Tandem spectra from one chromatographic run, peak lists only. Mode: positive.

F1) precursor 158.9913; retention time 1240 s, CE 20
98.976/100

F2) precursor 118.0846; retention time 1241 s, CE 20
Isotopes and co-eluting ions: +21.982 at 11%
118.085/100

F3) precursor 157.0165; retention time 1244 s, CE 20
98.976/100

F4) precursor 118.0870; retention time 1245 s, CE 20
118.086/100

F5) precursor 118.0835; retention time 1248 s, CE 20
118.085/100

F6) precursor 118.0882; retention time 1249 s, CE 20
118.086/100

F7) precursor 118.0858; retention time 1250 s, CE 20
118.085/100

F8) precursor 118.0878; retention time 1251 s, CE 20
118.086/100

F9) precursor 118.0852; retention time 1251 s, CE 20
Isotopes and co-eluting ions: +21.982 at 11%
118.086/100

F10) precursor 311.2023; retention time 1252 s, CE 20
311.200/100

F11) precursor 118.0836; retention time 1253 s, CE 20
118.086/100

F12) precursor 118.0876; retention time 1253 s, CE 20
118.085/100

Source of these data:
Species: Homo sapiens
Instrument: Bruker Impact II QqTOF
Sample: method: HILIC; SeQuant ZIC-pHILIC Column; Bruker Impact II QqTOF; clinical group: compensated NAFLD-related cirrhosis; material: serum; chromatography: HILIC; SeQuant ZIC-pHILIC Column
Study: Cirrhosis-related metabolomics study
